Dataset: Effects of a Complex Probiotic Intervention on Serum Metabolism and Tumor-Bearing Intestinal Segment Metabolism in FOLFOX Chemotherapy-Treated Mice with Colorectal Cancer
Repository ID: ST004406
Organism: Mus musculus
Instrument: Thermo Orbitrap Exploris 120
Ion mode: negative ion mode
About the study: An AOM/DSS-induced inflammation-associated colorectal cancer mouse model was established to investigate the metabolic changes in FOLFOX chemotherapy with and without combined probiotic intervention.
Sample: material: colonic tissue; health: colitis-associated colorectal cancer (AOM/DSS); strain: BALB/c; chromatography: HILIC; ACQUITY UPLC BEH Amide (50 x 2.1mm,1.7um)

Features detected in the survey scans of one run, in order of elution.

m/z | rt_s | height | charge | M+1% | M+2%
209.066 | 106 | 1.5e5 | - | - | -
396.135 | 106 | 1.5e5 | - | - | -
309.279 | 106 | 1.5e5 | - | - | -
528.307 | 107 | 1.4e6 | 1 | 26 | -
581.363 | 107 | 1.4e6 | - | - | -
514.305 | 107 | 9.7e5 | 1 | 25 | 34
583.335 | 107 | 7.4e5 | 1 | 28 | -
476.312 | 107 | 5.6e5 | - | - | -
656.337 | 107 | 5.0e5 | 1 | 34 | -
423.154 | 107 | 4.5e5 | - | - | -
600.328 | 107 | 3.8e5 | 1 | 42 | -
740.368 | 107 | 3.5e5 | - | - | -
547.274 | 107 | 3.5e5 | - | - | -
867.535 | 107 | 3.1e5 | - | - | -
360.158 | 107 | 2.8e5 | - | - | -
577.359 | 107 | 2.7e5 | - | - | -
546.316 | 107 | 2.6e5 | - | - | -
655.356 | 107 | 2.5e5 | - | - | -
520.256 | 107 | 2.4e5 | - | - | -
214.108 | 107 | 2.4e5 | - | - | -
622.366 | 107 | 2.3e5 | - | - | -
1043.606 | 107 | 1.9e5 | - | - | -
566.343 | 107 | 1.8e5 | - | - | -
434.237 | 107 | 1.8e5 | - | - | -
716.302 | 107 | 1.6e5 | - | - | -
756.399 | 107 | 1.5e5 | - | - | -
725.397 | 107 | 1.6e6 | 1 | 41 | -
654.322 | 107 | 1.6e6 | 1 | 38 | -
927.615 | 107 | 1.2e6 | 1 | 39 | 19
909.546 | 107 | 1.2e6 | 1 | 44 | -
983.641 | 107 | 8.7e5 | 1 | 43 | -
941.634 | 107 | 8.2e5 | 1 | 52 | -
133.050 | 107 | 7.0e5 | - | - | -
109.040 | 107 | 6.5e5 | - | - | -
911.559 | 107 | 6.2e5 | 1 | 38 | -
907.529 | 107 | 5.8e5 | 1 | 60 | -
638.437 | 107 | 4.6e5 | - | - | -
653.340 | 107 | 4.3e5 | - | - | -
640.344 | 107 | 3.8e5 | - | - | -
987.580 | 107 | 3.8e5 | 1 | 65 | -
913.570 | 107 | 3.1e5 | - | - | -
692.302 | 107 | 2.8e5 | - | - | -
563.248 | 107 | 2.8e5 | - | - | -
362.128 | 107 | 2.7e5 | - | - | -
562.221 | 107 | 2.6e5 | - | - | -
989.594 | 107 | 2.6e5 | - | - | -
763.375 | 107 | 2.6e5 | - | - | -
148.040 | 107 | 2.3e5 | - | - | -
843.537 | 107 | 2.1e5 | - | - | -
74.024 | 107 | 1.9e5 | - | - | -
415.305 | 107 | 1.5e5 | - | - | -
340.211 | 107 | 1.5e5 | - | - | -
981.627 | 108 | 1.4e6 | 1 | 59 | -
554.300 | 108 | 1.3e6 | 1 | 35 | 30
293.175 | 108 | 1.1e6 | 1 | 19 | -
98.395 | 108 | 9.9e5 | - | - | -
134.047 | 108 | 9.8e5 | - | - | -
544.300 | 108 | 9.5e5 | 1 | 35 | -
963.580 | 108 | 6.9e5 | 1 | 57 | 44
560.273 | 108 | 6.2e5 | - | - | -
620.353 | 108 | 5.0e5 | - | - | -
98.506 | 108 | 4.8e5 | - | - | -
979.612 | 108 | 4.3e5 | - | - | -
243.134 | 108 | 3.3e5 | - | - | -
1019.607 | 108 | 3.3e5 | - | - | -
343.211 | 108 | 3.0e5 | - | - | -
103.039 | 108 | 2.6e5 | - | - | -
660.347 | 108 | 2.5e5 | - | - | -
226.082 | 108 | 2.5e5 | - | - | -
392.118 | 108 | 2.5e5 | - | - | -
86.024 | 108 | 2.3e5 | - | - | -
104.034 | 108 | 2.2e5 | - | - | -
114.936 | 108 | 2.1e5 | - | - | -
676.319 | 108 | 1.7e5 | - | - | -
276.017 | 108 | 1.6e5 | - | - | -
247.111 | 109 | 1.2e6 | - | - | -
502.291 | 109 | 9.0e5 | 1 | 26 | -
580.323 | 109 | 5.9e5 | - | - | -
636.422 | 109 | 5.8e5 | - | - | -
871.527 | 109 | 5.5e5 | 1 | 49 | -
923.585 | 109 | 4.0e5 | - | - | -
624.370 | 109 | 3.8e5 | - | - | -
380.140 | 109 | 3.5e5 | - | - | -
961.566 | 109 | 3.3e5 | - | - | -
473.115 | 109 | 2.6e5 | - | - | -
179.031 | 109 | 2.4e5 | - | - | -
536.333 | 109 | 2.3e5 | - | - | -
174.022 | 109 | 2.2e5 | - | - | -
201.112 | 109 | 2.1e5 | - | - | -
365.232 | 109 | 1.8e5 | - | - | -
254.219 | 109 | 1.8e5 | - | - | -
408.222 | 109 | 1.5e5 | - | - | -
955.611 | 109 | 1.4e6 | 1 | 53 | -
499.277 | 109 | 1.1e6 | - | - | -
180.999 | 109 | 8.3e5 | - | - | -
190.017 | 109 | 7.4e5 | - | - | -
937.566 | 109 | 5.9e5 | 1 | 52 | -
576.328 | 109 | 4.6e5 | - | - | -
330.113 | 109 | 4.3e5 | - | - | -
95.280 | 109 | 3.6e5 | - | - | -
345.226 | 109 | 2.8e5 | - | - | -
921.568 | 109 | 2.6e5 | - | - | -
598.356 | 109 | 2.5e5 | - | - | -
112.040 | 109 | 2.5e5 | - | - | -
203.049 | 109 | 1.8e5 | - | - | -
161.035 | 109 | 1.8e5 | - | - | -
608.391 | 110 | 1.5e6 | 1 | 30 | 28
652.309 | 110 | 1.4e6 | 1 | 36 | -
670.355 | 110 | 1.4e6 | 1 | 39 | -
518.284 | 110 | 9.6e5 | 1 | 31 | -
448.281 | 110 | 9.0e5 | 1 | 35 | -
479.295 | 110 | 8.1e5 | - | - | -
534.258 | 110 | 6.2e5 | - | - | -
897.570 | 110 | 6.0e5 | 1 | 47 | -
855.499 | 110 | 5.4e5 | 1 | 51 | -
931.611 | 110 | 5.1e5 | 1 | 31 | -
367.097 | 110 | 4.1e5 | - | - | -
189.040 | 110 | 3.6e5 | - | - | -
832.508 | 110 | 2.9e5 | - | - | -
627.323 | 110 | 2.8e5 | - | - | -
458.265 | 110 | 2.2e5 | - | - | -
219.174 | 110 | 1.7e5 | - | - | -
699.381 | 111 | 1.6e6 | 1 | 26 | -
610.296 | 111 | 9.8e5 | - | - | -
224.067 | 111 | 7.8e5 | - | - | -
321.049 | 111 | 7.8e5 | - | - | -
985.658 | 111 | 7.8e5 | 1 | 48 | -
73.029 | 111 | 7.3e5 | - | - | -
838.556 | 111 | 6.7e5 | 1 | 56 | -
144.030 | 111 | 6.6e5 | - | - | -
521.259 | 111 | 4.8e5 | - | - | -
808.508 | 111 | 3.8e5 | 1 | 61 | -
962.564 | 111 | 3.6e5 | - | - | -
196.001 | 111 | 3.5e5 | - | - | -
488.089 | 111 | 3.3e5 | - | - | -
562.385 | 111 | 3.0e5 | - | - | -
152.995 | 111 | 2.8e5 | - | - | -
99.021 | 111 | 2.6e5 | - | - | -
498.260 | 111 | 2.5e5 | - | - | -
266.084 | 111 | 2.4e5 | - | - | -
421.192 | 111 | 2.4e5 | - | - | -
537.232 | 111 | 2.4e5 | - | - | -
82.954 | 111 | 1.9e5 | - | - | -
434.266 | 111 | 1.5e6 | 1 | 26 | -
250.950 | 111 | 1.4e6 | - | - | -
177.990 | 111 | 1.3e6 | - | - | -
258.054 | 111 | 1.3e6 | - | - | -
159.029 | 111 | 1.3e6 | - | - | -
957.626 | 111 | 1.0e6 | 1 | 47 | -
205.028 | 111 | 9.9e5 | - | - | -
586.299 | 111 | 8.0e5 | - | - | -
250.057 | 111 | 5.6e5 | - | - | -
119.034 | 111 | 5.6e5 | - | - | -
782.495 | 111 | 5.5e5 | - | - | -
259.154 | 111 | 4.8e5 | - | - | -
250.038 | 111 | 4.5e5 | - | - | -
347.108 | 111 | 4.5e5 | - | - | -
806.493 | 111 | 4.4e5 | - | - | -
272.040 | 111 | 4.4e5 | - | - | -
698.387 | 111 | 3.7e5 | - | - | -
193.001 | 111 | 3.7e5 | - | - | -
777.573 | 111 | 3.2e5 | - | - | -
169.061 | 111 | 3.2e5 | - | - | -
173.044 | 111 | 3.1e5 | - | - | -
531.243 | 111 | 2.7e5 | - | - | -
115.998 | 111 | 2.3e5 | - | - | -
165.076 | 111 | 2.2e5 | - | - | -
324.086 | 111 | 2.0e5 | - | - | -
474.259 | 111 | 1.9e5 | - | - | -
325.040 | 112 | 1.9e6 | - | - | -
788.541 | 112 | 1.5e6 | 1 | 37 | -
583.336 | 112 | 1.4e6 | - | - | -
786.526 | 112 | 1.3e6 | 1 | 51 | -
341.014 | 112 | 1.2e6 | - | - | -
130.014 | 112 | 1.1e6 | - | - | -
534.354 | 112 | 1.1e6 | 1 | 30 | -
574.298 | 112 | 1.0e6 | - | - | -
414.125 | 112 | 9.6e5 | - | - | -
275.008 | 112 | 8.7e5 | - | - | -
261.090 | 112 | 7.0e5 | - | - | -
606.375 | 112 | 6.9e5 | 1 | 51 | -
236.041 | 112 | 6.6e5 | - | - | -
686.387 | 112 | 6.3e5 | - | - | -
74.932 | 112 | 5.8e5 | - | - | -
660.371 | 112 | 5.2e5 | - | - | -
621.386 | 112 | 5.1e5 | - | - | -
158.082 | 112 | 4.7e5 | - | - | -
999.638 | 112 | 3.9e5 | - | - | -
664.378 | 112 | 3.9e5 | - | - | -
784.509 | 112 | 3.8e5 | - | - | -
624.385 | 112 | 3.7e5 | - | - | -
779.588 | 112 | 3.7e5 | - | - | -
72.993 | 112 | 3.4e5 | - | - | -
831.498 | 112 | 3.0e5 | - | - | -
255.046 | 112 | 2.9e5 | - | - | -
276.035 | 112 | 2.6e5 | - | - | -
268.030 | 112 | 2.4e5 | - | - | -
255.067 | 112 | 2.3e5 | - | - | -
362.049 | 112 | 2.2e5 | - | - | -
309.014 | 112 | 2.1e5 | - | - | -
